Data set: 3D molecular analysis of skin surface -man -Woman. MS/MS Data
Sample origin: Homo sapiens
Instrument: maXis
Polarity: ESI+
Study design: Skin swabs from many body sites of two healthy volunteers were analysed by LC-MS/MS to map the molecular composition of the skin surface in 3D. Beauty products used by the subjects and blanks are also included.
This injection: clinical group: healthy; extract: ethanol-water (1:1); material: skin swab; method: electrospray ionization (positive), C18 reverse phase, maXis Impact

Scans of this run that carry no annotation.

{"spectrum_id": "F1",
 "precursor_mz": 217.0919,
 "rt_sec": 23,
 "peakList": [[103.080, 4778], [110.906, 1445], [123.049, 6558], [125.988, 5670], [132.105, 3890], [151.079, 3557], [157.014, 3445], [168.941, 3779], [173.084, 3668], [173.130, 4778], [174.064, 4667], [174.994, 10000], [178.043, 6225], [194.800, 2556], [215.018, 3334], [215.149, 3557]]}

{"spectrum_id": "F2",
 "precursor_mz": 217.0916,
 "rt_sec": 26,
 "peakList": [[92.876, 938], [116.069, 6250], [129.984, 8127], [167.068, 6250], [171.014, 4533], [174.127, 7344], [174.992, 3750], [176.004, 6722], [183.040, 5939], [183.102, 8439], [201.132, 7033], [203.976, 5000], [204.792, 938], [207.105, 4064], [210.094, 9222], [215.100, 10000], [215.131, 5627]]}

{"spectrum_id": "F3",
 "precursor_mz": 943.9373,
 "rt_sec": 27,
 "peakList": [[261.116, 5922], [315.915, 5922], [319.060, 8519], [503.896, 7035], [507.042, 7775], [538.112, 5922], [600.999, 6481], [660.750, 7221], [707.858, 10000], [714.358, 6849], [761.445, 8883], [765.382, 6294], [768.071, 7035], [776.948, 8701], [795.135, 6294], [811.446, 7221], [840.036, 7035], [857.258, 6849]]}

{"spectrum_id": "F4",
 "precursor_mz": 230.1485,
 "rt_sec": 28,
 "peakList": [[83.005, 5000], [113.967, 5647], [116.069, 6616], [117.940, 6936], [128.952, 7260], [135.947, 5485], [146.896, 5966], [168.073, 10000], [170.055, 7423], [171.974, 7742], [185.094, 7260], [186.962, 6291], [188.073, 7260], [188.123, 5809], [191.024, 7260], [198.135, 7423], [223.033, 7580], [228.171, 5162]]}

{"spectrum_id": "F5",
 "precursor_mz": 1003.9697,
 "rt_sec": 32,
 "peakList": [[215.178, 2942], [333.149, 2942], [437.707, 3457], [438.944, 2646], [711.005, 3162], [713.565, 2573], [723.337, 2869], [754.536, 3015], [769.908, 2869], [844.441, 3530], [853.899, 2646], [882.044, 3235], [934.028, 2793], [943.929, 2942], [943.988, 10000], [944.998, 2869], [945.056, 2793], [976.649, 2869]]}

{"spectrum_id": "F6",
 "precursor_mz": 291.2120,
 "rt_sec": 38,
 "peakList": [[97.041, 1542], [122.101, 1918], [140.153, 1278], [144.105, 2368], [155.035, 1654], [158.926, 1880], [160.134, 10000], [161.139, 2896], [182.080, 1992], [193.142, 1918], [207.068, 1354], [229.106, 1766], [244.047, 1241], [248.854, 1616], [250.300, 1616], [251.088, 1654], [272.196, 1354], [273.209, 3044]]}

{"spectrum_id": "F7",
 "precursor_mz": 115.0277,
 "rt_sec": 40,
 "peakList": [[86.988, 10000], [112.905, 9180]]}

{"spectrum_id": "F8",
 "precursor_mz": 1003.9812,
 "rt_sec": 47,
 "peakList": [[164.920, 1611], [175.031, 1754], [428.180, 1611], [466.668, 2037], [510.861, 2085], [606.748, 1896], [651.838, 2417], [686.859, 1516], [778.506, 2559], [784.425, 1991], [785.886, 1801], [826.278, 1707], [844.105, 1754], [855.551, 2133], [884.954, 1516], [943.447, 1896], [943.995, 10000], [944.972, 2939]]}

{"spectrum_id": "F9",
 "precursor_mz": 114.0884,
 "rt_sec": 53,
 "peakList": [[113.036, 2134], [113.072, 2333], [113.110, 3467], [114.059, 3066], [114.093, 10000]]}

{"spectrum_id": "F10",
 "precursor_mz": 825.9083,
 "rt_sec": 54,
 "peakList": [[117.021, 6836], [227.084, 10000], [248.070, 5167], [357.898, 5503], [374.938, 5503], [490.857, 6836], [519.125, 4167], [522.826, 5333], [540.870, 4500], [569.374, 5667], [593.935, 5000], [608.965, 5667], [611.965, 7333], [642.972, 5000], [686.441, 4833], [736.777, 6836], [764.037, 5167], [766.966, 5333]]}

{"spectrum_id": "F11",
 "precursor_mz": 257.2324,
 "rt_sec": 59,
 "peakList": [[117.113, 7141], [123.121, 4643], [137.137, 8930], [141.035, 7854], [163.075, 6784], [166.978, 8032], [184.915, 3392], [195.093, 6427], [196.070, 7497], [201.188, 10000], [213.008, 6962], [213.924, 5000], [214.107, 9108], [215.917, 8930], [219.213, 6784], [255.016, 6784]]}

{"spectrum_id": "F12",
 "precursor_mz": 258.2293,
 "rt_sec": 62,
 "peakList": [[103.077, 7270], [130.090, 8181], [132.104, 5997], [143.110, 5817], [159.145, 6724], [166.141, 5997], [168.176, 10000], [173.953, 7816], [175.086, 7635], [186.926, 7635], [187.163, 7635], [196.101, 6724], [218.118, 7089], [225.034, 3635], [237.219, 5090], [238.997, 6724], [239.141, 4361], [256.238, 2726]]}

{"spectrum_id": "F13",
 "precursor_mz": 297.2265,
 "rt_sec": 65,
 "peakList": [[141.994, 3794], [145.122, 3535], [154.983, 3447], [189.024, 3794], [202.973, 4656], [207.111, 3879], [213.857, 3879], [215.034, 4741], [224.888, 4915], [231.056, 3621], [237.219, 3965], [238.185, 4397], [239.239, 6812], [256.238, 3706], [257.249, 10000], [258.242, 3535], [275.261, 5518], [287.214, 4397]]}

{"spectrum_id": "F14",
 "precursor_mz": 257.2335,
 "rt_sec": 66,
 "peakList": [[98.993, 7795], [103.075, 6271], [117.094, 4407], [150.026, 9489], [174.997, 10000], [184.924, 5591], [187.171, 7795], [197.186, 7458], [200.182, 5765], [203.178, 7289], [214.935, 3389], [218.998, 5765], [219.938, 6102], [220.804, 3220], [221.156, 5084], [229.127, 7458], [229.218, 5765], [239.231, 7458]]}

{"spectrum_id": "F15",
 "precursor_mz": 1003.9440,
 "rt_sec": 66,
 "peakList": [[158.839, 1329], [189.049, 2405], [316.084, 886], [345.028, 2216], [484.788, 2341], [506.042, 2468], [677.970, 2025], [751.549, 1709], [757.402, 1836], [767.116, 1582], [877.865, 1709], [897.727, 1898], [942.243, 1519], [943.991, 10000], [944.990, 3796], [1000.309, 1646], [1002.022, 2786]]}

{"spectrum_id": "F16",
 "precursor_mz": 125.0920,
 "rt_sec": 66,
 "peakList": [[97.990, 5926], [106.993, 3149], [110.973, 8149], [123.046, 10000]]}

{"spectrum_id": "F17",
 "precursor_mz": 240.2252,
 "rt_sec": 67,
 "peakList": [[95.089, 5590], [109.103, 8302], [110.111, 6779], [132.006, 7793], [133.007, 6779], [174.989, 8982], [181.082, 5590], [182.080, 7455], [183.099, 7455], [191.018, 9829], [195.121, 8639], [195.141, 7793], [202.129, 7626], [203.024, 7626], [206.127, 9148], [210.056, 6099], [221.123, 6099], [237.998, 10000]]}

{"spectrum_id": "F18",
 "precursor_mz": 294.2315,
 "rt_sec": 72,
 "peakList": [[96.083, 1523], [102.094, 1523], [114.131, 1574], [139.116, 2792], [139.972, 2132], [140.132, 1777], [147.051, 1929], [154.911, 2031], [160.136, 10000], [160.158, 2233], [161.137, 3096], [218.107, 863], [221.085, 1523], [233.091, 1574], [247.087, 1675], [252.974, 3096], [274.219, 1320], [275.215, 1574]]}

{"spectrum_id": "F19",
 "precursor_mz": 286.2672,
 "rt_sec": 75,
 "peakList": [[116.969, 7845], [136.972, 6863], [140.108, 8044], [153.126, 9416], [181.096, 8435], [193.997, 5099], [212.988, 6472], [223.211, 10000], [225.997, 8435], [226.116, 6863], [228.105, 5295], [229.209, 9808], [239.154, 10000], [242.222, 6863], [244.943, 7646], [266.179, 5295], [276.173, 6668], [284.271, 8435]]}

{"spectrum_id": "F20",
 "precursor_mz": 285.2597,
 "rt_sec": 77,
 "peakList": [[122.106, 6714], [135.124, 8657], [139.111, 7762], [145.122, 8805], [152.155, 7462], [153.128, 7609], [157.123, 6714], [164.999, 7162], [167.144, 8657], [171.121, 7762], [188.172, 7462], [195.176, 6714], [197.131, 8805], [201.187, 7609], [215.206, 7462], [248.240, 6714], [251.950, 7462], [254.046, 10000]]}

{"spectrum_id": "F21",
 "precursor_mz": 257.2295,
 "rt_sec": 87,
 "peakList": [[125.138, 10000], [143.892, 7818], [148.971, 8180], [163.149, 9087], [167.145, 10000], [181.155, 5637], [181.935, 9453], [193.150, 5271], [210.195, 6545], [221.852, 6725], [241.155, 9273], [252.042, 8360]]}

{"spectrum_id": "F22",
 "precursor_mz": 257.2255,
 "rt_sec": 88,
 "peakList": [[103.075, 9247], [124.961, 6795], [126.901, 7360], [127.040, 4906], [139.146, 7360], [145.124, 9247], [156.964, 7360], [184.932, 8113], [195.077, 8871], [198.951, 8113], [199.173, 6038], [215.046, 8306], [215.125, 10000], [219.019, 7172], [224.232, 7548], [230.005, 8306], [255.223, 7360], [255.262, 8683]]}

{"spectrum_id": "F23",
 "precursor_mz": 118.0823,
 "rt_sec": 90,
 "peakList": [[96.979, 10000], [98.956, 9231], [111.107, 10000]]}

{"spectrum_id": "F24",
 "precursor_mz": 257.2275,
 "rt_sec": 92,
 "peakList": [[103.084, 7456], [104.003, 7456], [136.928, 9274], [166.976, 8182], [197.086, 6907], [199.094, 8542], [200.202, 6907], [217.960, 10000], [227.057, 6724], [232.942, 9091], [235.079, 6181], [255.122, 8365]]}

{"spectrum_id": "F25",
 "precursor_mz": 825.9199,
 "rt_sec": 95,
 "peakList": [[369.955, 10000], [371.108, 2881], [383.246, 7456], [395.940, 6947], [448.139, 8471], [493.016, 3388], [506.159, 5253], [520.532, 6607], [563.871, 7287], [577.165, 5083], [588.811, 5592], [626.469, 6097], [636.807, 7961], [639.255, 4575], [664.715, 6607], [679.822, 6097], [696.957, 4405], [766.197, 4066]]}

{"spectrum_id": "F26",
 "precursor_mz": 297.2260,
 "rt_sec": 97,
 "peakList": [[91.058, 2654], [103.078, 2180], [120.084, 2703], [140.068, 1611], [159.133, 1943], [164.042, 1896], [169.163, 1422], [175.029, 1564], [233.188, 1991], [237.115, 2133], [239.234, 1659], [254.883, 1611], [257.245, 10000], [257.284, 1707], [258.259, 1564], [265.219, 2228], [275.271, 1848], [297.225, 1896]]}

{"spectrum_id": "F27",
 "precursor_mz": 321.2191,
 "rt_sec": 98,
 "peakList": [[98.071, 8302], [123.046, 8111], [160.131, 4340], [164.984, 7926], [173.070, 7173], [181.160, 4716], [195.174, 8111], [199.041, 6981], [205.068, 2076], [220.967, 8494], [226.928, 5284], [231.011, 6414], [242.880, 7358], [258.035, 5472], [265.978, 10000], [276.104, 8494], [305.268, 6225], [307.253, 9056]]}

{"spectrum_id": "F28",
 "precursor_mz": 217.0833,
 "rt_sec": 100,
 "peakList": [[116.112, 2532], [123.020, 2727], [123.077, 2987], [144.083, 10000], [156.949, 3051], [157.046, 2208], [159.057, 2402], [160.958, 2661], [165.099, 2856], [174.992, 3962], [183.110, 3894], [194.944, 3116], [195.022, 2856], [197.067, 2468], [197.945, 2532], [198.988, 2987], [199.955, 1818], [201.003, 2727]]}

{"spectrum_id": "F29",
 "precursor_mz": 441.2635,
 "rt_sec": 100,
 "peakList": [[132.968, 10000], [196.902, 5716], [232.988, 6784], [237.063, 8748], [293.907, 5000], [301.025, 8748], [301.094, 7679], [351.009, 4108], [352.192, 7142], [394.323, 1071], [398.042, 5716], [399.166, 3571], [399.230, 6427], [400.758, 4108], [402.249, 5716], [405.212, 7500], [426.055, 5179]]}

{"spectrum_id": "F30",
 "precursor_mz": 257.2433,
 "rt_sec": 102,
 "peakList": [[109.105, 2395], [113.916, 1135], [122.101, 1471], [157.992, 1807], [178.067, 630], [197.084, 1218], [198.920, 1050], [199.097, 1344], [209.028, 1722], [209.187, 966], [210.224, 462], [215.204, 2059], [232.902, 1135], [238.976, 1681], [239.025, 966], [255.122, 1512], [255.268, 1344], [257.246, 10000]]}

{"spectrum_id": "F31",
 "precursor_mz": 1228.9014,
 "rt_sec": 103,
 "peakList": [[181.077, 7717], [195.097, 10000], [718.391, 5087], [753.963, 4738], [756.868, 6667], [868.846, 5790], [933.057, 6667], [944.014, 5612], [973.041, 5612], [1054.039, 6667], [1057.893, 5438], [1058.158, 5087], [1107.674, 4738], [1141.486, 8772], [1156.271, 5265], [1185.098, 6840], [1190.269, 5963], [1224.467, 7370]]}

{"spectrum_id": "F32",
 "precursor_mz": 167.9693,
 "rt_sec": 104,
 "peakList": [[105.958, 3110], [109.067, 3926], [110.009, 6221], [125.986, 2888], [126.951, 2964], [127.959, 3259], [128.106, 3704], [128.983, 2742], [135.079, 2593], [138.050, 3555], [139.979, 2520], [142.997, 2520], [148.028, 4221], [149.967, 10000], [151.030, 2666], [151.098, 4370], [154.906, 4443], [165.988, 3853]]}

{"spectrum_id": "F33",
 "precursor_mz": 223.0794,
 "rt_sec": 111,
 "peakList": [[101.953, 8798], [118.884, 10000], [131.005, 6210], [132.002, 7758], [141.960, 6726], [145.002, 9653], [150.193, 5863], [151.111, 6210], [157.873, 5173], [185.011, 6036], [201.003, 8451], [205.080, 4310], [207.071, 7758], [221.082, 8798]]}

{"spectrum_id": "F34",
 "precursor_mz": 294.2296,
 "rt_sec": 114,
 "peakList": [[94.094, 2130], [97.104, 1444], [98.101, 1588], [102.096, 1588], [118.126, 1588], [130.057, 1697], [133.090, 1877], [140.090, 1697], [141.045, 1553], [147.977, 1407], [158.130, 1588], [160.133, 10000], [166.111, 1481], [219.034, 1372], [232.099, 1372], [234.792, 1372], [251.237, 1335], [279.111, 1805]]}

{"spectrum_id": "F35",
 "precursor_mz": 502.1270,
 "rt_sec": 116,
 "peakList": [[209.178, 8935], [228.042, 9575], [252.946, 8720], [269.910, 8511], [298.145, 7231], [316.921, 8296], [319.206, 10000], [320.940, 6806], [412.006, 3191], [412.301, 9785], [441.007, 3615], [441.279, 4892], [441.292, 4680], [447.967, 9360], [458.001, 9151]]}

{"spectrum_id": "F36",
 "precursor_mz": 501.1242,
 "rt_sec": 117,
 "peakList": [[111.057, 8336], [132.982, 7967], [138.816, 9074], [154.105, 7967], [184.078, 9262], [200.876, 8518], [212.968, 7592], [223.108, 8705], [272.203, 9262], [283.142, 7967], [289.725, 7967], [393.876, 8336], [432.263, 7592], [441.141, 10000], [448.106, 8336], [454.091, 9074], [460.009, 9262], [499.138, 7780]]}

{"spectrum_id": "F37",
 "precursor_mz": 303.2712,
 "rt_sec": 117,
 "peakList": [[122.046, 3408], [129.092, 2681], [137.060, 10000], [137.091, 615], [149.022, 2346], [189.016, 1564], [214.091, 2123], [239.062, 2849], [241.100, 1118], [242.096, 2290], [257.033, 2290], [272.108, 2849], [285.280, 2179], [288.099, 3127], [301.176, 1787]]}

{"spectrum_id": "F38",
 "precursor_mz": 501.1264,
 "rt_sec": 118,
 "peakList": [[139.041, 8304], [155.095, 10000], [181.037, 6040], [181.078, 8493], [185.081, 7547], [280.996, 7358], [300.973, 5473], [352.002, 4905], [384.190, 9811], [411.227, 8114], [427.979, 6791], [428.985, 7169], [438.942, 7358], [439.250, 8304], [459.011, 6791], [459.723, 6980], [474.895, 9060], [499.125, 6607]]}

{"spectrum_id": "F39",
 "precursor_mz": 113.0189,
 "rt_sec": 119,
 "peakList": [[111.969, 8667], [113.062, 10000]]}

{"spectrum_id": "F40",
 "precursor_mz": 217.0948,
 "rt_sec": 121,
 "peakList": [[108.089, 7323], [147.119, 6785], [172.010, 4642], [175.997, 7677], [180.086, 9823], [181.099, 6785], [183.111, 7861], [191.014, 5358], [196.121, 10000], [197.162, 6073], [198.108, 3036], [213.067, 3215]]}

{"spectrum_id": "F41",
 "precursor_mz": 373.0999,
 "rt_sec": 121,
 "peakList": [[114.082, 10000], [228.166, 3020], [254.145, 6980], [267.269, 6793], [268.989, 6227], [270.008, 3397], [271.882, 9246], [276.128, 6793], [285.051, 7547], [311.051, 7167], [326.997, 5470], [354.066, 9433], [355.078, 7734], [357.083, 3963], [357.975, 4907], [371.193, 7547], [371.320, 4527]]}

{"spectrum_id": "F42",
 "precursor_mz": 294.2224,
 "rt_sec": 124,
 "peakList": [[104.034, 1963], [112.114, 3191], [142.125, 3006], [143.128, 2761], [160.134, 10000], [161.132, 2884], [236.100, 2699], [237.012, 2331], [239.130, 2576], [251.077, 3252], [274.233, 1472], [274.899, 3559]]}

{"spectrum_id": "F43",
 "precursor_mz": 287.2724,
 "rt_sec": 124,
 "peakList": [[98.976, 2234], [111.082, 2394], [131.000, 2074], [146.117, 2128], [165.169, 2820], [173.152, 2288], [186.973, 2021], [193.995, 2234], [229.222, 2128], [232.090, 2446], [249.006, 2500], [253.042, 2607], [253.108, 2659], [271.187, 2925], [285.101, 2340], [285.141, 2554], [285.167, 5532], [285.279, 10000]]}

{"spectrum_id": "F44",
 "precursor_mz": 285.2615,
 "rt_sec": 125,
 "peakList": [[111.120, 6982], [125.135, 7777], [159.146, 7141], [169.195, 6504], [212.012, 8095], [217.870, 6982], [223.096, 6191], [225.253, 8095], [239.155, 8727], [241.948, 6350], [242.143, 6982], [256.013, 6350], [261.114, 7141], [264.064, 10000], [265.272, 8095], [267.155, 6822], [283.187, 6504], [283.276, 7936]]}

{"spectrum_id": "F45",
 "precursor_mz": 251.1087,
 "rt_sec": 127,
 "peakList": [[145.096, 4476], [151.048, 5818], [154.840, 6415], [159.050, 5520], [163.979, 4625], [182.024, 9105], [196.057, 4028], [207.134, 5222], [209.032, 10000], [210.054, 5968], [231.139, 5669], [232.093, 3133], [233.070, 2835], [235.119, 6117], [235.247, 3879], [237.091, 5818], [249.273, 8205]]}

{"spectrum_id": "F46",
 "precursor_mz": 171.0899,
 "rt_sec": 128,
 "peakList": [[94.123, 4480], [109.988, 10000], [129.002, 7466], [130.009, 5523], [132.004, 5374], [132.973, 4480], [154.098, 5075], [155.001, 5822], [168.980, 3583]]}

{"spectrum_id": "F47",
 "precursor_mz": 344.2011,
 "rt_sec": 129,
 "peakList": [[110.042, 1758], [123.082, 1641], [133.088, 1992], [160.086, 1797], [171.043, 1953], [185.083, 10000], [186.055, 1641], [194.056, 1602], [201.127, 2031], [221.133, 1484], [224.901, 1719], [259.066, 1992], [283.125, 2031], [285.814, 2109], [327.173, 1992], [327.207, 1680], [342.244, 1562], [342.325, 1523]]}

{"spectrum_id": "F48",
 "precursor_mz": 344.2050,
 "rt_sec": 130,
 "peakList": [[81.934, 3257], [100.952, 3560], [153.057, 5684], [153.116, 3635], [155.073, 4243], [170.066, 3105], [181.051, 3789], [185.082, 10000], [186.090, 3865], [233.034, 3560], [247.007, 3333], [267.122, 3333], [287.144, 3560], [292.187, 3408], [321.790, 3635], [325.097, 3105], [325.729, 3333], [327.201, 8638]]}

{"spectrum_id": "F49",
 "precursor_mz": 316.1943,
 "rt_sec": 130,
 "peakList": [[90.996, 5499], [120.083, 7999], [122.038, 8332], [125.068, 6668], [167.067, 6499], [179.203, 7334], [182.051, 6668], [197.076, 6336], [209.080, 6668], [211.847, 9002], [227.091, 5998], [235.797, 6336], [257.008, 6167], [258.250, 7165], [278.919, 10000], [281.100, 5998], [286.009, 6167], [299.119, 5834]]}

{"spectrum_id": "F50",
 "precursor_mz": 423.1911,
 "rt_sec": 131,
 "peakList": [[139.039, 6539], [171.134, 7114], [199.014, 5961], [223.094, 6539], [227.133, 8272], [258.151, 6346], [277.071, 10000], [291.093, 8272], [331.098, 7114], [333.071, 6539], [335.162, 9228], [339.212, 7886], [357.219, 5579], [363.091, 10000], [385.190, 5768], [402.997, 9421], [421.142, 8464], [421.195, 9228]]}

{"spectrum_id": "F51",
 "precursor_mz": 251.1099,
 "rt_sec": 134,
 "peakList": [[97.061, 6897], [122.877, 7589], [129.040, 7414], [138.833, 7757], [144.058, 9308], [147.107, 8274], [156.999, 7589], [158.970, 7757], [169.076, 7932], [184.116, 7414], [185.041, 9483], [193.957, 8106], [195.106, 6897], [210.109, 8106], [223.064, 7414], [225.223, 7932], [232.092, 10000], [233.082, 7589]]}

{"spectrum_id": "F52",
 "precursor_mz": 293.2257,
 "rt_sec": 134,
 "peakList": [[109.871, 1327], [136.022, 864], [138.001, 1420], [145.936, 1235], [160.136, 10000], [161.140, 1266], [167.854, 864], [184.946, 1512], [228.042, 1636], [232.952, 864], [235.098, 1512], [239.078, 1142], [256.223, 833], [273.215, 1111], [274.223, 1389], [276.071, 1450], [285.276, 926], [291.072, 988]]}

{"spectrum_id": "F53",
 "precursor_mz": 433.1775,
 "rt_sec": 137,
 "peakList": [[98.988, 9262], [117.101, 8893], [143.021, 7781], [188.077, 7412], [212.000, 6485], [247.032, 5743], [257.141, 7223], [283.960, 6485], [328.059, 7412], [357.120, 6112], [371.078, 10000], [375.715, 7223], [376.213, 9077], [387.239, 6485], [395.375, 6485], [401.042, 8708], [412.229, 8150], [431.259, 6112]]}

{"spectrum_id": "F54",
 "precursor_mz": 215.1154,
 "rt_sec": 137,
 "peakList": [[75.093, 2023], [103.003, 674], [103.056, 4719], [130.016, 5844], [131.071, 5844], [145.070, 5058], [153.922, 2135], [154.924, 3820], [154.988, 4945], [174.992, 5617], [185.044, 5844], [195.144, 5508], [197.131, 2697], [198.150, 4606], [198.994, 2135], [213.082, 5058], [213.108, 10000]]}

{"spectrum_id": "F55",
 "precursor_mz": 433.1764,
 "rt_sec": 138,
 "peakList": [[107.055, 9816], [117.097, 8868], [219.055, 7171], [220.028, 10000], [246.938, 8112], [257.135, 6984], [305.026, 7362], [344.113, 8303], [347.062, 9816], [355.111, 7171], [358.121, 7928], [373.132, 8868], [373.224, 6605], [393.206, 6040], [402.653, 6605], [408.230, 8112], [430.218, 7362], [431.238, 6793]]}

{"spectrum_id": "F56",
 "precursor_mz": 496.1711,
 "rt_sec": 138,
 "peakList": [[97.034, 2172], [125.070, 2742], [153.056, 6743], [154.066, 2571], [170.084, 3142], [185.003, 2457], [185.083, 10000], [189.189, 2515], [198.845, 2800], [212.081, 3086], [227.093, 6743], [259.092, 2343], [263.098, 2400], [317.120, 2571], [347.132, 2856], [447.993, 2686], [458.308, 3201], [475.923, 2457]]}

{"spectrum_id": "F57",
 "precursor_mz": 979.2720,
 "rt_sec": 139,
 "peakList": [[132.987, 3435], [201.017, 3054], [249.072, 4121], [436.806, 3359], [491.031, 3665], [501.158, 10000], [504.152, 3054], [507.105, 3665], [524.003, 4656], [535.131, 2976], [546.762, 3206], [562.055, 3206], [644.828, 3665], [669.105, 3130], [671.934, 2976], [803.576, 3665], [806.744, 3589], [813.688, 3359]]}

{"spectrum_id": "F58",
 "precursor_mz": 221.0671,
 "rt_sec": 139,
 "peakList": [[96.936, 10000], [114.962, 7254], [132.064, 7647], [177.964, 7451], [180.965, 6670], [182.967, 8040], [196.138, 4118], [204.175, 9416], [209.075, 6867]]}

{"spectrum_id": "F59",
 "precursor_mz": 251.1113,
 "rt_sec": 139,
 "peakList": [[104.038, 6899], [105.110, 8621], [111.042, 8105], [129.074, 7758], [153.072, 7935], [164.119, 5863], [170.866, 8968], [172.051, 7069], [176.063, 10000], [194.004, 7069], [202.946, 7242], [205.174, 6036], [210.987, 8274], [211.094, 7758], [212.055, 7758], [216.172, 8451], [229.077, 7589], [232.077, 8968]]}

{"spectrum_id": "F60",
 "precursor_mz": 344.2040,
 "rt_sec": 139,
 "peakList": [[111.080, 4036], [133.090, 5352], [138.029, 4736], [167.061, 4036], [170.055, 5000], [185.084, 3684], [211.068, 4648], [218.999, 3684], [246.135, 4561], [251.092, 3684], [256.115, 4385], [275.103, 3508], [299.050, 3333], [303.117, 4561], [309.183, 4124], [311.149, 3596], [327.198, 10000], [342.199, 3333]]}

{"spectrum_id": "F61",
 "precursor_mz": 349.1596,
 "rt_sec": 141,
 "peakList": [[112.995, 6728], [147.044, 8001], [151.035, 7459], [157.016, 6549], [164.081, 9642], [185.075, 8911], [191.022, 8369], [218.178, 10000], [240.063, 8369], [269.162, 5818], [274.065, 9642], [278.942, 8732], [279.032, 3637], [302.840, 4000], [309.214, 7096], [316.086, 6186], [317.116, 8185], [337.190, 8001]]}

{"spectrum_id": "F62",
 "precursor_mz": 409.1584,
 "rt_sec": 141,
 "peakList": [[99.045, 7069], [195.072, 7414], [206.985, 6552], [221.088, 10000], [224.976, 6897], [265.096, 8621], [269.145, 5345], [287.157, 7414], [291.021, 9655], [300.076, 8276], [313.195, 7414], [323.222, 6724], [329.326, 8276], [342.237, 6034], [370.197, 6207], [392.977, 8966], [407.130, 8793], [407.250, 6724]]}

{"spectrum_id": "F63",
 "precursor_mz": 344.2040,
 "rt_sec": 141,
 "peakList": [[100.939, 3545], [105.041, 3909], [125.134, 3181], [133.086, 4092], [215.102, 4456], [252.080, 3909], [257.247, 4546], [285.188, 3545], [289.154, 3909], [291.072, 3909], [297.273, 3274], [306.188, 4546], [311.184, 3728], [325.096, 3999], [326.030, 3455], [327.200, 10000], [328.195, 3274], [344.202, 5181]]}

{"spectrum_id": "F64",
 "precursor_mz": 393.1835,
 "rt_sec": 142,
 "peakList": [[114.050, 5234], [114.898, 1047], [149.022, 5234], [152.044, 5816], [167.038, 2908], [218.860, 3605], [277.163, 4188], [279.164, 10000], [309.140, 2209], [313.290, 3489], [315.322, 2559], [319.093, 1629], [345.122, 4653], [364.327, 5816], [375.217, 3954]]}

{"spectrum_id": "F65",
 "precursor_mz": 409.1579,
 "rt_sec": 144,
 "peakList": [[156.944, 6442], [184.949, 6948], [217.112, 5422], [238.054, 6103], [277.147, 5084], [288.998, 7968], [307.146, 5084], [314.026, 6610], [323.229, 6781], [325.254, 7968], [337.066, 10000], [362.060, 5932], [365.141, 6103], [369.075, 5084], [385.220, 5255], [388.281, 7458], [391.210, 6610], [407.181, 7287]]}

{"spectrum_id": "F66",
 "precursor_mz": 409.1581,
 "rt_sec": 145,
 "peakList": [[99.049, 5303], [124.046, 9697], [144.864, 5759], [177.081, 4697], [243.911, 5910], [250.068, 5000], [250.998, 6364], [279.121, 6062], [291.157, 10000], [294.125, 5000], [323.222, 5608], [325.089, 4849], [334.182, 5303], [366.298, 7121], [379.853, 7121], [385.224, 6062], [407.178, 5759], [407.246, 5303]]}

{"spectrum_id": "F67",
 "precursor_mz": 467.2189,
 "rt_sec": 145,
 "peakList": [[112.954, 4931], [137.063, 4227], [181.056, 5073], [241.032, 5915], [241.144, 5352], [243.083, 5915], [274.909, 4085], [287.149, 10000], [341.203, 4366], [343.047, 6482], [346.139, 8596], [354.905, 8028], [374.135, 4085], [380.234, 5494], [382.924, 3946], [400.253, 7608], [447.260, 6340]]}

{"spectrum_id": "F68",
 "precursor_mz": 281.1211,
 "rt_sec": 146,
 "peakList": [[120.079, 7200], [139.109, 5865], [153.131, 4265], [159.118, 5332], [163.032, 7997], [210.147, 6264], [219.063, 4798], [219.093, 5466], [233.073, 4798], [243.212, 4798], [244.163, 5332], [245.230, 4798], [250.232, 5332], [252.124, 4798], [253.133, 3732], [260.101, 8665], [265.252, 4133], [279.120, 10000]]}

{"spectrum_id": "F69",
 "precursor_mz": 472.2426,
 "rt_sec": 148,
 "peakList": [[173.081, 2769], [196.986, 3691], [244.154, 3845], [254.202, 3308], [268.128, 4077], [273.025, 5156], [279.125, 3691], [305.155, 2769], [309.001, 3000], [309.095, 3770], [341.009, 2847], [367.187, 3845], [393.218, 5615], [413.272, 3154], [455.186, 3308], [455.245, 10000], [469.177, 6694], [470.171, 2922]]}

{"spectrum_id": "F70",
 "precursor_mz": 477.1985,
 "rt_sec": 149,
 "peakList": [[121.088, 6547], [277.064, 6722], [288.143, 7583], [291.123, 10000], [295.051, 8619], [313.132, 8619], [323.122, 7067], [336.084, 7928], [356.226, 8274], [357.234, 6206], [357.934, 8444], [361.118, 8274], [402.059, 6206], [405.137, 6377], [405.237, 7238], [409.172, 6206], [439.130, 7067], [474.518, 6892]]}

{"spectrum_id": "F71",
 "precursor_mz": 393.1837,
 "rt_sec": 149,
 "peakList": [[134.091, 7225], [135.083, 7778], [149.022, 8523], [167.079, 7778], [184.106, 7594], [194.062, 8892], [208.075, 6671], [241.948, 6856], [251.137, 6114], [254.910, 9815], [285.276, 6671], [313.167, 6856], [342.108, 10000], [358.966, 10000], [361.996, 10000], [365.214, 8708], [377.322, 7409], [380.063, 6299]]}

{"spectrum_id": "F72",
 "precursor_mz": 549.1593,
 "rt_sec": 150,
 "peakList": [[123.040, 7957], [130.095, 6938], [206.871, 8162], [283.089, 8975], [295.971, 7752], [348.141, 7547], [378.962, 8975], [381.053, 7348], [386.887, 7143], [397.090, 7752], [424.217, 10000], [455.165, 6938], [471.044, 7752], [474.991, 7752], [522.088, 7348], [527.001, 9180], [547.437, 8975], [549.161, 8571]]}

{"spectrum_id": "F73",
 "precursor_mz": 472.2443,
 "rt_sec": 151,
 "peakList": [[77.005, 3252], [99.047, 2069], [257.135, 2512], [261.130, 2316], [264.055, 2217], [281.938, 2759], [297.075, 2217], [397.134, 2069], [415.022, 2069], [424.665, 2512], [431.230, 2365], [448.065, 2020], [451.124, 2957], [455.244, 10000], [456.247, 6157], [457.265, 2020], [467.423, 2413], [469.185, 2069]]}

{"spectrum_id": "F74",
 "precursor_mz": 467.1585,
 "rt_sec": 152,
 "peakList": [[204.847, 9795], [207.089, 7551], [281.157, 7346], [304.783, 7961], [315.079, 10000], [323.191, 9181], [328.118, 8567], [328.907, 7551], [343.195, 8158], [353.079, 8567], [353.116, 8158], [357.023, 9181], [358.284, 9386], [374.151, 9386], [380.223, 8567], [401.078, 7142], [426.475, 8772], [444.257, 8772]]}
